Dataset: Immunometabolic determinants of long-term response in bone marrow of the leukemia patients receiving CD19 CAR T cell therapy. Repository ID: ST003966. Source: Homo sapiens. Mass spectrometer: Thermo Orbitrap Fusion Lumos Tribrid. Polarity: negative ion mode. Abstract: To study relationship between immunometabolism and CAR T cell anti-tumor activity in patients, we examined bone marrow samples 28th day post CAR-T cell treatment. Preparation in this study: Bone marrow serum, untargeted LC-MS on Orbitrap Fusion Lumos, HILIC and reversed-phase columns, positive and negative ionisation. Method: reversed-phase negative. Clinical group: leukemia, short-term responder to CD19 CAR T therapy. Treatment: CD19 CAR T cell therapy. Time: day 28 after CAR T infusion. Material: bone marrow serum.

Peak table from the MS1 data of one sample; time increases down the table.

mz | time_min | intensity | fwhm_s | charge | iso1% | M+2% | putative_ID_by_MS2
195.811 | 1.94 | 2.7e6 | 6 | - | - | - |
255.822 | 1.94 | 1.4e6 | 8 | - | - | - |
224.079 | 2.02 | 1.9e6 | 4 | 1 | 9 | - | Acyclovir, C8H11N5O3 [M-H]-
289.982 | 2.07 | 1.4e6 | 4 | 1 | 9 | 12 |
284.025 | 2.08 | 3.4e6 | 4 | 1 | 10 | 7 |
197.808 | 2.17 | 1.5e6 | 21 | 1 | 2 | 47 |
222.992 | 2.22 | 1.4e6 | 5 | 1 | 7 | 4 | C6H7O7S-
210.973 | 2.61 | 1.6e6 | 6 | 1 | 3 | 7 |
112.986 | 3.77 | 2.6e6 | 4 | - | - | - |
115.040 | 4.01 | 1.9e6 | 11 | - | - | - |
319.013 | 4.19 | 2.8e6 | 9 | 1 | 13 | 7 |
318.010 | 4.19 | 2.3e6 | 9 | - | - | - |
172.937 | 4.65 | 1.4e6 | 96 | 1 | 2 | - |
198.936 | 4.86 | 9.7e6 | 95 | - | - | - |
170.942 | 4.87 | 1.7e6 | 96 | - | - | - |
112.986 | 5.49 | 3.2e6 | 2 | - | - | - |
218.103 | 5.56 | 3.3e6 | 2 | 1 | 10 | - | pantothenic acid, C9H17NO5 [M-H]-
233.013 | 5.57 | 1.6e6 | 3 | 1 | 8 | 4 |
117.056 | 5.73 | 4.9e6 | 3 | 1 | 6 | 1 | C5H9O3-
112.986 | 5.73 | 3.3e6 | 4 | - | - | - |
195.052 | 5.75 | 7.8e6 | 3 | 1 | 7 | - | C7H7N4O3-
203.082 | 5.77 | 2.8e7 | 2 | 1 | 13 | - |
429.154 | 5.77 | 7.3e6 | 2 | 1 | 24 | 3 | C22H22N4NaO4-
357.021 | 5.77 | 4.5e6 | 3 | 1 | 18 | 6 |
271.070 | 5.77 | 4.2e6 | 3 | 1 | 13 | - | C12H12N2NaO4-
515.105 | 5.77 | 3.1e6 | 2 | 1 | 32 | 8 |
407.172 | 5.77 | 3.0e6 | 2 | 1 | 25 | - | C22H23N4O4-
673.190 | 5.77 | 2.6e6 | 2 | 1 | 45 | - |
470.669 | 5.77 | 1.4e6 | 2 | 2 | 45 | - |
112.986 | 5.82 | 3.3e6 | 4 | - | - | - |
179.058 | 5.87 | 7.1e6 | 2 | 1 | 8 | - |
181.051 | 5.88 | 4.0e6 | 3 | 1 | 11 | - |
188.986 | 5.90 | 1.0e7 | 5 | 1 | 6 | 5 | C6H5O5S-
112.986 | 5.97 | 3.5e6 | 2 | - | - | - |
259.130 | 6.02 | 1.5e6 | 3 | 1 | 11 | - | gamma-Glutamylleucine, C11H20N2O5 [M-H]-
601.777 | 6.32 | 7.1e6 | 2 | 2 | 66 | - |
172.991 | 6.33 | 1.6e8 | 4 | 1 | 6 | 4 |
368.972 | 6.33 | 5.4e6 | 4 | 1 | 14 | 8 |
673.804 | 6.33 | 3.0e6 | 2 | 2 | 70 | - |
630.288 | 6.33 | 1.8e6 | 3 | 2 | 64 | - |
129.056 | 6.38 | 2.9e7 | 4 | 1 | 7 | 1 | C6H9O3-
178.051 | 6.38 | 1.4e7 | 2 | 1 | 10 | - |
197.043 | 6.39 | 1.5e6 | 4 | 1 | 6 | - |
731.318 | 6.40 | 3.9e7 | 2 | 2 | 71 | - |
742.308 | 6.40 | 4.5e6 | 2 | 2 | 77 | - |
762.281 | 6.40 | 1.6e6 | 2 | 2 | 71 | - |
263.104 | 6.43 | 2.5e7 | 2 | 1 | 14 | 1 | Phenylacetylglutamine, C13H16N2O4 [M-H]-
145.062 | 6.43 | 1.7e6 | 2 | - | - | - |
331.091 | 6.43 | 1.6e6 | 3 | 1 | 16 | - | C13H16N2O4 [M-H+HCOONa]-
261.007 | 6.48 | 3.5e6 | 3 | 1 | 10 | 4 | C9H9O7S-
806.819 | 6.50 | 3.3e7 | 2 | 2 | 77 | - |
817.809 | 6.50 | 3.7e6 | 2 | 2 | 80 | - |
771.300 | 6.53 | 2.3e6 | 3 | 2 | 66 | - |
218.997 | 6.55 | 1.5e6 | 4 | 1 | 7 | 4 | C7H7O6S-
258.992 | 6.57 | 2.0e6 | 3 | 1 | 9 | 4 | C9H7O7S-
129.056 | 6.60 | 4.8e7 | 2 | 1 | 7 | 1 | C6H9O3-
281.101 | 6.62 | 2.7e6 | 3 | 1 | 12 | - |
197.043 | 6.62 | 2.5e6 | 4 | 1 | 8 | - |
203.002 | 6.62 | 2.3e6 | 3 | 1 | 7 | 4 | C7H7O5S-
282.994 | 6.62 | 1.9e6 | 4 | 1 | 8 | 6 |
130.059 | 6.62 | 3.7e6 | 2 | 1 | 2 | - |
212.002 | 6.65 | 3.3e7 | 3 | 1 | 8 | 4 | C8H6NO4S-
311.140 | 6.66 | 3.9e6 | 3 | 1 | 20 | - | C18H19N2O3-
563.211 | 6.73 | 1.9e6 | 2 | 2 | 65 | - |
173.082 | 6.85 | 1.9e6 | 3 | 1 | 9 | - |
317.114 | 7.02 | 7.5e6 | 3 | 1 | 17 | - |
273.124 | 7.02 | 2.3e6 | 3 | 1 | 18 | - | C15H17N2O3-
255.087 | 7.04 | 4.2e7 | 2 | 1 | 14 | 2 | C12H15O6-
661.254 | 7.04 | 8.2e6 | 2 | 2 | 69 | - |
211.098 | 7.04 | 5.6e6 | 2 | 1 | 12 | - |
277.069 | 7.04 | 2.2e6 | 3 | 1 | 15 | - | C12H14NaO6-
204.067 | 7.09 | 3.2e6 | 3 | 1 | 12 | - | C11H10NO3-
696.772 | 7.10 | 1.5e8 | 2 | 2 | 75 | - |
707.762 | 7.10 | 1.6e7 | 2 | 2 | 76 | - |
112.986 | 7.10 | 4.9e6 | 4 | - | - | - |
1394.549 | 7.10 | 4.7e6 | 2 | 1 | 77 | 27 |
723.228 | 7.10 | 3.9e6 | 2 | 2 | 90 | - |
235.926 | 7.10 | 3.4e6 | 184 | - | - | - |
351.111 | 7.10 | 2.4e6 | 3 | 2 | 35 | - |
174.956 | 7.10 | 2.1e6 | 144 | - | - | - |
171.066 | 7.10 | 2.1e6 | 4 | 1 | 10 | - | C8H11O4-
718.754 | 7.10 | 2.1e6 | 2 | 2 | 74 | - |
715.746 | 7.10 | 1.9e6 | 2 | 2 | 69 | - |
727.736 | 7.10 | 1.4e6 | 2 | 2 | 79 | - |
734.219 | 7.10 | 1.4e6 | 2 | 2 | 85 | - |
317.114 | 7.14 | 5.5e6 | 4 | 1 | 17 | 2 |
429.159 | 7.16 | 2.0e6 | 3 | 1 | 21 | - |
273.124 | 7.18 | 3.4e6 | 3 | 1 | 17 | - | C15H17N2O3-
255.114 | 7.18 | 3.1e6 | 3 | 1 | 16 | - |
203.002 | 7.19 | 2.6e6 | 3 | 1 | 8 | 5 | C7H7O5S-
617.738 | 7.22 | 6.0e6 | 2 | 2 | 67 | - |
405.177 | 7.25 | 1.6e6 | 3 | 1 | 20 | - | C18H29O10-
230.997 | 7.29 | 9.4e6 | 3 | 1 | 8 | 4 |
187.098 | 7.29 | 6.7e6 | 3 | 1 | 10 | - | C9H15O4-
273.124 | 7.31 | 3.0e6 | 3 | 1 | 15 | - | C15H17N2O3-
255.114 | 7.31 | 2.2e6 | 3 | 1 | 17 | - |
317.114 | 7.31 | 2.0e6 | 3 | 1 | 17 | - |
385.187 | 7.33 | 1.4e6 | 2 | 1 | 23 | - | C19H29O8-
187.007 | 7.36 | 6.8e7 | 4 | 1 | 7 | 5 | C7H7O4S-
473.145 | 7.39 | 1.6e6 | 3 | 1 | 26 | 4 | C24H25O10-
331.130 | 7.42 | 2.5e6 | 2 | 1 | 19 | - | C17H19N2O5-
203.002 | 7.48 | 1.4e6 | 3 | 1 | 8 | 4 | C7H7O5S-
615.103 | 7.49 | 2.9e6 | 6 | 1 | 28 | 9 |
462.177 | 7.59 | 3.2e6 | 2 | 1 | 25 | - | C23H28NO9-
331.130 | 7.60 | 4.3e6 | 2 | 1 | 18 | - | C17H19N2O5-
375.120 | 7.63 | 1.5e6 | 2 | 1 | 19 | - |
201.113 | 7.70 | 2.7e6 | 3 | 1 | 10 | - | C10H17O4-
464.302 | 7.70 | 1.5e6 | 3 | 1 | 29 | - |
527.213 | 7.83 | 5.1e6 | 2 | 1 | 28 | 6 | C25H35O12-
583.256 | 7.85 | 3.5e6 | 2 | 1 | 38 | 7 |
253.135 | 7.90 | 2.6e6 | 2 | 1 | 16 | - |
488.193 | 7.92 | 1.4e6 | 3 | 1 | 27 | - |
199.007 | 7.93 | 5.0e6 | 3 | 1 | 8 | 4 | C8H7O4S-
583.313 | 7.97 | 3.7e6 | 3 | 1 | 34 | 7 | C30H47O11-
253.108 | 8.00 | 4.4e6 | 3 | 1 | 15 | - | C13H17O5-
253.135 | 8.01 | 2.2e6 | 2 | 1 | 16 | - |
313.120 | 8.02 | 2.0e6 | 3 | 1 | 20 | - | C17H17N2O4-
606.329 | 8.10 | 1.4e6 | 2 | 1 | 37 | - | C32H48NO10-
313.120 | 8.13 | 2.3e6 | 2 | 1 | 19 | - | C17H17N2O4-
565.302 | 8.16 | 3.3e6 | 4 | 1 | 37 | - | C30H45O10-
613.360 | 8.19 | 6.0e6 | 3 | 1 | 36 | 8 | C32H53O11-
242.176 | 8.20 | 7.8e6 | 3 | 1 | 15 | - | C13H24NO3-
331.176 | 8.21 | 2.2e6 | 2 | 1 | 19 | - | C16H27O7-
313.120 | 8.25 | 9.1e6 | 2 | 1 | 18 | - | C17H17N2O4-
567.317 | 8.25 | 5.1e6 | 3 | 1 | 31 | 7 |
329.233 | 8.25 | 1.9e6 | 3 | 1 | 20 | - |
245.049 | 8.26 | 5.3e6 | 4 | 1 | 12 | 4 | C10H13O5S-
279.007 | 8.26 | 2.0e6 | 5 | - | - | - |
624.340 | 8.28 | 5.7e6 | 2 | 1 | 35 | 9 | C32H50NO11-
511.291 | 8.29 | 2.6e6 | 2 | 1 | 29 | - | C27H43O9-
464.302 | 8.30 | 7.9e6 | 2 | 1 | 28 | - |
448.307 | 8.32 | 3.1e7 | 2 | 1 | 29 | 4 |
516.295 | 8.32 | 1.9e6 | 2 | 1 | 32 | - | C27H43NNaO7-
239.092 | 8.36 | 1.0e8 | 2 | 1 | 13 | 1 | C12H15O5-
195.103 | 8.36 | 1.4e7 | 2 | 1 | 12 | - | C11H15O3-
246.981 | 8.36 | 4.9e6 | 5 | 1 | 6 | - |
261.074 | 8.36 | 4.6e6 | 2 | 1 | 13 | - | C12H14NaO5-
501.174 | 8.36 | 2.6e6 | 2 | - | - | - |
151.113 | 8.36 | 1.6e6 | 2 | - | - | - |
307.080 | 8.36 | 1.6e6 | 2 | - | - | - | C13H16NaO7-
734.426 | 8.36 | 1.4e6 | 2 | - | - | - |
229.145 | 8.38 | 4.2e6 | 2 | 1 | 13 | - |
660.168 | 8.39 | 5.0e6 | 2 | 1 | 43 | 11 |
539.250 | 8.40 | 6.5e6 | 4 | 1 | 30 | 6 | C27H39O11-
627.376 | 8.40 | 3.9e6 | 4 | 1 | 35 | 8 |
313.120 | 8.41 | 1.1e7 | 3 | 1 | 18 | - | C17H17N2O4-
241.145 | 8.41 | 1.5e6 | 3 | - | - | - |
264.991 | 8.42 | 3.5e6 | 5 | 1 | 5 | - |
296.998 | 8.47 | 2.7e6 | 4 | - | - | - |
243.033 | 8.49 | 1.5e7 | 4 | 1 | 10 | 4 | C10H11O5S-
566.346 | 8.49 | 7.0e6 | 66 | - | - | - | LPC 18:1, C26H52NO7P [M+HCOO]-
499.291 | 8.49 | 4.1e6 | 3 | 1 | 30 | - | C26H43O9-
497.276 | 8.50 | 1.4e6 | 3 | - | - | - | C26H41O9-
581.241 | 8.51 | 7.1e6 | 2 | 1 | 37 | - |
213.023 | 8.57 | 1.6e6 | 5 | 1 | 9 | - | C9H9O4S-
567.350 | 8.58 | 2.1e6 | 64 | - | - | - |
207.103 | 8.58 | 1.4e6 | 3 | - | - | - |
540.331 | 8.60 | 9.9e6 | 63 | 1 | 28 | 6 |
446.292 | 8.60 | 1.8e6 | 2 | - | - | - |
528.264 | 8.61 | 4.3e6 | 5 | 1 | 29 | 5 |
480.310 | 8.61 | 2.9e6 | 59 | 1 | 29 | - | C23H47NO7P-
506.325 | 8.62 | 2.1e6 | 63 | - | - | - |
183.139 | 8.63 | 1.4e6 | 3 | - | - | - |
240.991 | 8.65 | 2.9e6 | 4 | - | - | - |
291.007 | 8.65 | 1.9e6 | 45 | - | - | - |
556.325 | 8.66 | 2.8e6 | 4 | 1 | 32 | 6 |
193.087 | 8.66 | 1.4e6 | 4 | - | - | - |
631.241 | 8.66 | 1.0e7 | 3 | 1 | 38 | 9 |
505.208 | 8.67 | 7.5e6 | 2 | 1 | 29 | - | C26H33O10-
567.318 | 8.67 | 2.0e6 | 3 | 1 | 32 | - |
243.160 | 8.67 | 1.8e6 | 3 | - | - | - |
255.160 | 8.67 | 1.5e6 | 3 | - | - | - |
256.985 | 8.70 | 4.5e6 | 3 | - | - | - |
305.003 | 8.73 | 1.4e6 | 32 | - | - | - |
407.281 | 8.74 | 2.8e6 | 2 | 1 | 26 | - |
253.145 | 8.74 | 2.0e6 | 3 | - | - | - |
209.155 | 8.74 | 1.7e6 | 2 | - | - | - |
213.023 | 8.75 | 4.9e6 | 5 | 1 | 10 | 4 | C9H9O4S-
356.999 | 8.77 | 1.6e6 | 50 | 1 | 12 | - |
448.307 | 8.83 | 3.8e7 | 2 | 1 | 28 | 5 | C26H42NO5-
516.294 | 8.83 | 2.2e6 | 2 | 1 | 34 | - | C27H43NNaO7-
391.285 | 8.83 | 1.8e6 | 2 | - | - | - |
437.291 | 8.83 | 1.6e6 | 2 | - | - | - |
314.989 | 8.84 | 2.1e6 | 3 | - | - | - |
478.199 | 8.85 | 2.3e6 | 2 | - | - | - | C26H28N3O6-
274.976 | 8.87 | 2.6e6 | 2 | - | - | - |
350.210 | 8.90 | 1.7e6 | 3 | - | - | - | C16H33NO5P-
323.014 | 8.91 | 1.8e6 | 53 | 1 | 10 | - |
448.307 | 8.94 | 4.2e7 | 2 | 1 | 28 | 5 | C26H42NO5-
516.294 | 8.94 | 2.4e6 | 2 | 1 | 34 | - | C27H43NNaO7-
293.176 | 8.96 | 4.8e6 | 2 | 1 | 18 | - |
236.105 | 8.96 | 1.6e6 | 2 | - | - | - |
207.139 | 8.97 | 4.6e6 | 4 | 1 | 14 | - |
257.176 | 8.97 | 1.8e6 | 3 | - | - | - |
259.028 | 8.98 | 1.7e6 | 6 | - | - | - | C10H11O6S-
247.000 | 8.99 | 1.4e6 | 38 | - | - | - |
355.020 | 9.00 | 1.8e6 | 50 | - | - | - |
311.223 | 9.01 | 4.9e6 | 2 | 1 | 20 | - |
267.124 | 9.02 | 2.8e7 | 2 | 1 | 15 | 2 | C14H19O5-
374.245 | 9.02 | 4.0e6 | 2 | - | - | - |
223.134 | 9.02 | 3.6e6 | 2 | - | - | - | C13H19O3-
341.004 | 9.02 | 2.0e6 | 67 | - | - | - |
420.251 | 9.02 | 1.9e6 | 2 | - | - | - |
481.281 | 9.03 | 1.6e6 | 4 | 1 | 25 | - |
507.224 | 9.04 | 1.0e8 | 2 | 1 | 29 | 6 | C26H35O10-
529.206 | 9.04 | 8.9e6 | 2 | 1 | 24 | - | C26H34NaO10-
607.149 | 9.04 | 1.9e6 | 2 | 1 | 35 | - |
308.998 | 9.04 | 1.6e6 | 56 | - | - | - |
376.226 | 9.09 | 2.3e6 | 3 | 1 | 17 | - | C18H35NO5P-
239.129 | 9.15 | 1.5e6 | 3 | - | - | - | C13H19O4-
293.176 | 9.24 | 2.3e6 | 2 | - | - | - | C17H25O4-
313.239 | 9.24 | 1.8e6 | 4 | - | - | - | C18H33O4-
194.082 | 9.26 | 5.6e6 | 2 | - | - | - |
475.328 | 9.35 | 4.0e6 | 2 | 1 | 27 | - | C25H47O8-
554.347 | 9.40 | 2.4e6 | 15 | 1 | 27 | - |
311.169 | 9.43 | 3.4e6 | 50 | 1 | 20 | - | C17H27O3S-
391.285 | 9.48 | 1.7e7 | 3 | 1 | 28 | - | C24H39O4-
437.291 | 9.48 | 2.5e6 | 3 | - | - | - |
459.273 | 9.48 | 1.7e6 | 3 | - | - | - |
447.276 | 9.50 | 1.7e6 | 2 | - | - | - |
378.241 | 9.51 | 4.2e6 | 3 | 1 | 21 | - |
309.207 | 9.51 | 3.0e6 | 3 | - | - | - |
498.263 | 9.52 | 8.0e6 | 3 | 1 | 28 | - | LPE 20:5, C25H42NO7P [M-H]-
285.207 | 9.52 | 1.4e6 | 3 | - | - | - |
474.263 | 9.53 | 6.9e6 | 3 | 1 | 23 | - | LPE 18:3, C23H42NO7P [M-H]-
432.312 | 9.59 | 1.6e6 | 2 | - | - | - |
526.352 | 9.59 | 1.5e6 | 14 | - | - | - | C25H53NO8P-
586.315 | 9.71 | 2.1e7 | 3 | 1 | 30 | 6 | LPC 20:5, C28H48NO7P [M+HCOO]-
526.294 | 9.71 | 4.7e6 | 3 | 1 | 28 | - | C27H45NO7P-
449.255 | 9.73 | 2.2e6 | 3 | - | - | - | C25H37O7-
239.067 | 9.76 | 4.8e6 | 2 | - | - | - | C10H11N2O5-
562.315 | 9.76 | 8.8e6 | 6 | 1 | 27 | - | LPC 18:3, C26H48NO7P [M+HCOO]-
311.223 | 9.76 | 7.8e6 | 3 | 1 | 20 | - |
502.294 | 9.76 | 2.2e6 | 5 | 1 | 34 | - | C25H45NO7P-
476.279 | 9.77 | 1.0e7 | 2 | 1 | 26 | - | LPE 18:2, C23H44NO7P [M-H]-
429.301 | 9.77 | 3.2e6 | 2 | 1 | 33 | - |
524.278 | 9.79 | 4.5e7 | 2 | 1 | 30 | 6 |
512.300 | 9.79 | 1.5e7 | 3 | 1 | 27 | 4 | LPC 14:0, C22H46NO7P [M+HCOO]-
452.279 | 9.79 | 5.0e6 | 4 | 1 | 26 | - |
592.267 | 9.79 | 2.1e6 | 2 | - | - | - |
500.278 | 9.85 | 4.9e7 | 3 | 1 | 28 | - |
568.266 | 9.85 | 2.1e6 | 3 | - | - | - |
233.155 | 9.86 | 2.4e6 | 2 | - | - | - |
476.278 | 9.88 | 1.3e8 | 3 | 1 | 25 | 4 |
544.266 | 9.88 | 4.7e6 | 3 | 1 | 23 | - |
953.564 | 9.88 | 3.1e6 | 2 | - | - | - |
576.204 | 9.88 | 2.9e6 | 3 | 1 | 40 | 54 |
279.233 | 9.88 | 1.9e6 | 2 | - | - | - |
579.202 | 9.88 | 1.9e6 | 3 | 1 | 52 | - |
481.354 | 9.90 | 1.8e6 | 6 | 1 | 35 | - |
748.569 | 9.90 | 1.4e6 | 58 | - | - | - |
453.323 | 9.91 | 4.9e6 | 2 | 1 | 26 | - | C26H45O6-
526.294 | 9.96 | 3.8e6 | 3 | 1 | 28 | - | LPE 22:5, C27H46NO7P [M-H]-
517.244 | 9.96 | 2.1e6 | 4 | 1 | 28 | - | C28H37O9-
802.560 | 9.98 | 2.9e6 | 74 | - | - | - |
538.315 | 10.00 | 7.9e6 | 5 | 1 | 30 | - |
747.566 | 10.01 | 3.1e6 | 59 | - | - | - |
478.294 | 10.01 | 2.3e6 | 5 | 1 | 29 | - | C23H45NO7P-
745.552 | 10.01 | 2.2e6 | 71 | - | - | - | SM 34:2;O2, C39H77N2O6P [M+HCOO]-
800.545 | 10.01 | 1.9e6 | 75 | - | - | - | PC 34:3, C42H78NO8P [M+HCOO]-
319.228 | 10.02 | 1.6e6 | 3 | - | - | - |
612.331 | 10.05 | 1.7e7 | 4 | 1 | 34 | 8 | LPC 22:6, C30H50NO7P [M+HCOO]-
552.310 | 10.05 | 3.5e6 | 4 | 1 | 34 | - | C29H47NO7P-
826.561 | 10.08 | 1.6e7 | 76 | 1 | 50 | 16 | C45H81NO10P-
804.576 | 10.08 | 6.7e6 | 77 | 1 | 51 | 13 |
852.575 | 10.08 | 3.2e6 | 75 | 1 | 50 | - |
854.590 | 10.08 | 1.6e6 | 72 | - | - | - | PC 38:4, C46H84NO8P [M+HCOO]-
830.592 | 10.09 | 5.8e6 | 74 | 1 | 49 | - | PC 36:2, C44H84NO8P [M+HCOO]-
850.561 | 10.09 | 3.9e6 | 68 | 1 | 50 | - | PC 38:6, C46H80NO8P [M+HCOO]-
502.294 | 10.10 | 4.0e6 | 3 | 1 | 26 | - | LPE 20:3, C25H46NO7P [M-H]-
588.331 | 10.15 | 4.4e7 | 4 | 1 | 34 | 6 | LPC 20:4, C28H50NO7P [M+HCOO]-
528.310 | 10.15 | 1.0e7 | 4 | 1 | 31 | 6 | C27H47NO7P-
656.319 | 10.15 | 1.4e6 | 4 | 1 | 34 | - | C30H52NNaO11P-
452.279 | 10.20 | 1.6e7 | 3 | 1 | 25 | 4 | LPE 16:0, C21H44NO7P [M-H]-
478.294 | 10.22 | 2.6e6 | 3 | 1 | 29 | - | LPE 18:1, C23H46NO7P [M-H]-
250.145 | 10.24 | 8.5e6 | 3 | 1 | 16 | - |
489.359 | 10.27 | 2.3e6 | 2 | 1 | 26 | - |
564.331 | 10.28 | 1.7e8 | 5 | 1 | 31 | 6 |
504.310 | 10.28 | 4.5e7 | 5 | 1 | 28 | 4 | C25H47NO7P-
1083.664 | 10.28 | 7.2e6 | 4 | 1 | 63 | 20 |
632.319 | 10.28 | 3.2e6 | 6 | 1 | 33 | - | C28H52NNaO11P-
554.303 | 10.28 | 2.7e6 | 6 | 1 | 29 | 32 |
636.262 | 10.28 | 2.2e6 | 6 | 1 | 37 | 12 |
713.262 | 10.28 | 1.9e6 | 6 | 1 | 67 | 23 |
712.262 | 10.28 | 1.8e6 | 6 | - | - | - |
526.315 | 10.29 | 1.9e6 | 7 | 1 | 31 | - |
365.270 | 10.34 | 3.4e6 | 3 | 1 | 25 | - | C22H37O4-
478.294 | 10.35 | 2.4e7 | 3 | 1 | 26 | 4 | LPE 18:1, C23H46NO7P [M-H]-
614.347 | 10.35 | 1.8e6 | 5 | 1 | 40 | - | LPC 22:5, C30H52NO7P [M+HCOO]-
249.150 | 10.39 | 1.6e6 | 3 | - | - | - | C15H21O3-
481.354 | 10.43 | 1.7e6 | 3 | 1 | 25 | - |
537.416 | 10.44 | 1.4e6 | 3 | - | - | - |
568.362 | 10.45 | 3.5e7 | 16 | 1 | 31 | 6 |
311.169 | 10.45 | 3.6e6 | 30 | 1 | 18 | - | C17H27O3S-
508.341 | 10.46 | 8.9e6 | 16 | 1 | 29 | - | C25H51NO7P-
365.270 | 10.48 | 2.0e6 | 4 | 1 | 27 | - |
298.943 | 10.55 | 5.9e6 | 15 | 1 | 5 | - |
507.224 | 10.55 | 5.1e6 | 9 | 1 | 27 | - | C26H35O10-
483.369 | 10.60 | 1.9e6 | 6 | 1 | 35 | - |
517.390 | 10.63 | 3.8e6 | 2 | 1 | 31 | - |
457.354 | 10.64 | 1.6e6 | 2 | - | - | - |
441.359 | 10.68 | 2.8e6 | 2 | 1 | 29 | - |
465.359 | 10.69 | 3.6e6 | 4 | 1 | 29 | - |
391.285 | 10.75 | 3.3e6 | 2 | 1 | 28 | - |
485.385 | 10.76 | 1.5e6 | 2 | - | - | - | C28H53O6-
590.347 | 10.77 | 3.7e6 | 9 | 1 | 30 | - | LPC 20:3, C28H52NO7P [M+HCOO]-
489.359 | 10.80 | 2.2e6 | 8 | 1 | 33 | - |
535.401 | 10.80 | 1.5e6 | 4 | 1 | 29 | - |
515.374 | 10.81 | 1.4e6 | 2 | - | - | - |
391.285 | 10.82 | 3.1e6 | 3 | - | - | - |
443.317 | 10.86 | 1.4e6 | 7 | - | - | - |
465.359 | 10.90 | 2.4e6 | 23 | - | - | - |
540.331 | 10.97 | 2.5e6 | 18 | - | - | - |
439.343 | 10.99 | 3.3e6 | 5 | 1 | 33 | - | C26H47O5-
511.400 | 10.99 | 2.5e6 | 4 | 1 | 31 | - |
116.928 | 11.03 | 3.9e7 | 8 | - | - | - |
379.158 | 11.03 | 1.3e7 | 2 | 1 | 23 | - |
117.929 | 11.03 | 4.5e6 | 8 | - | - | - |
463.343 | 11.03 | 3.7e6 | 6 | 1 | 27 | - |
411.348 | 11.03 | 2.6e6 | 3 | - | - | - |
134.895 | 11.03 | 2.2e6 | 5 | - | - | - |
245.103 | 11.03 | 2.2e6 | 8 | - | - | - | C11H17O6-
279.233 | 11.03 | 2.1e6 | 3 | - | - | - |
114.934 | 11.03 | 2.0e6 | 7 | - | - | - |
417.301 | 11.03 | 1.5e6 | 2 | - | - | - |
341.212 | 11.03 | 1.5e6 | 5 | - | - | - |
453.359 | 11.04 | 1.5e6 | 5 | - | - | - |
485.385 | 11.05 | 2.5e6 | 3 | - | - | - | C28H53O6-
421.333 | 11.08 | 2.5e6 | 7 | 1 | 31 | - |
429.195 | 11.09 | 2.5e6 | 4 | 1 | 30 | - |
173.046 | 11.10 | 5.0e6 | 9 | 1 | 9 | - | C7H9O5-
143.071 | 11.10 | 2.1e6 | 5 | - | - | - |
489.358 | 11.10 | 2.0e6 | 3 | - | - | - |
491.374 | 11.11 | 1.6e6 | 13 | 1 | 33 | - |
517.390 | 11.13 | 2.8e6 | 6 | - | - | - | C32H53O5-
511.400 | 11.13 | 2.0e6 | 4 | 1 | 29 | - |
445.333 | 11.14 | 1.2e7 | 5 | 1 | 31 | - |
467.315 | 11.14 | 1.4e6 | 5 | 1 | 33 | - |
373.010 | 11.16 | 2.0e6 | 186 | - | - | - |
358.995 | 11.17 | 1.8e6 | 69 | - | - | - |
182.988 | 11.22 | 2.1e6 | 32 | - | - | - | C3HF6O2-
537.416 | 11.23 | 2.1e7 | 3 | 1 | 36 | - | C32H57O6-
178.994 | 11.24 | 2.1e6 | 32 | - | - | - | C4HF6O-
559.398 | 11.24 | 2.0e6 | 3 | 1 | 37 | - |
467.374 | 11.26 | 1.6e7 | 4 | 1 | 33 | 5 | C28H51O5-
539.432 | 11.26 | 1.2e7 | 3 | 1 | 37 | - |
489.357 | 11.26 | 1.7e6 | 6 | 1 | 30 | - |
573.453 | 11.28 | 4.4e6 | 3 | 1 | 42 | - |
391.001 | 11.30 | 2.4e6 | 95 | - | - | - |
405.017 | 11.30 | 2.3e6 | 91 | - | - | - |
467.374 | 11.34 | 8.4e6 | 4 | 1 | 31 | - | C28H51O5-
351.008 | 11.34 | 1.6e6 | 65 | - | - | - |
539.432 | 11.36 | 1.5e7 | 3 | 1 | 33 | 7 |
244.908 | 11.37 | 4.7e6 | 15 | 1 | 11 | 91 |
447.348 | 11.37 | 4.7e6 | 11 | 1 | 30 | - |
355.158 | 11.37 | 3.3e6 | 3 | - | - | - |
248.902 | 11.37 | 1.7e6 | 13 | - | - | - |
368.998 | 11.37 | 1.5e6 | 138 | - | - | - |
447.028 | 11.37 | 1.4e6 | 72 | - | - | - |
591.464 | 11.38 | 5.8e6 | 5 | 1 | 46 | - | C36H63O6-
431.015 | 11.38 | 1.4e6 | 129 | - | - | - |
411.348 | 11.39 | 1.7e6 | 5 | - | - | - |
511.400 | 11.40 | 5.0e6 | 4 | 1 | 31 | - | C30H55O6-
437.024 | 11.40 | 2.2e6 | 65 | - | - | - |
433.012 | 11.41 | 1.9e6 | 138 | - | - | - |
100.934 | 11.43 | 1.7e7 | 16 | - | - | - |
144.923 | 11.43 | 1.2e7 | 23 | - | - | - |
134.895 | 11.43 | 2.5e6 | 8 | - | - | - |
101.934 | 11.43 | 2.1e6 | 17 | - | - | - |
245.103 | 11.43 | 1.7e6 | 8 | - | - | - |
145.924 | 11.43 | 1.5e6 | 16 | - | - | - |
115.921 | 11.44 | 1.4e7 | 23 | - | - | - |
132.923 | 11.44 | 1.0e7 | 17 | - | - | - |
381.174 | 11.44 | 8.3e6 | 3 | 1 | 30 | - |
473.364 | 11.44 | 2.7e6 | 7 | 1 | 31 | - |
465.018 | 11.44 | 2.0e6 | 121 | - | - | - |
265.148 | 11.44 | 1.9e6 | 17 | - | - | - |
116.921 | 11.44 | 1.6e6 | 27 | - | - | - |
539.432 | 11.45 | 8.4e6 | 5 | 1 | 33 | 8 | C32H59O6-
493.390 | 11.45 | 4.4e6 | 8 | 1 | 35 | - |
423.008 | 11.46 | 2.4e6 | 119 | - | - | - |
455.014 | 11.46 | 2.2e6 | 122 | - | - | - |
469.030 | 11.46 | 1.8e6 | 101 | - | - | - |
497.024 | 11.46 | 1.6e6 | 131 | - | - | - |
383.014 | 11.46 | 1.5e6 | 123 | - | - | - |
401.005 | 11.47 | 1.8e6 | 144 | - | - | - |
449.364 | 11.50 | 2.4e6 | 12 | - | - | - |
356.998 | 11.53 | 1.9e6 | 99 | - | - | - |
583.257 | 11.59 | 2.1e7 | 4 | 1 | 36 | 8 |
605.239 | 11.59 | 2.5e6 | 5 | 1 | 39 | - |
283.109 | 11.59 | 1.7e6 | 4 | - | - | - |
425.364 | 11.64 | 1.6e7 | 3 | 1 | 27 | - |
457.227 | 11.64 | 4.2e6 | 3 | 1 | 36 | - |
369.174 | 11.64 | 4.0e6 | 5 | 1 | 22 | - |
447.348 | 11.64 | 3.8e6 | 3 | 1 | 29 | - |
591.463 | 11.64 | 3.7e6 | 5 | 1 | 36 | - | C36H63O6-
173.046 | 11.64 | 2.5e6 | 6 | - | - | - | C7H9O5-
575.468 | 11.64 | 2.2e6 | 5 | 1 | 43 | - |
573.452 | 11.64 | 1.9e6 | 5 | - | - | - |
567.463 | 11.64 | 1.4e6 | 10 | 1 | 36 | - |
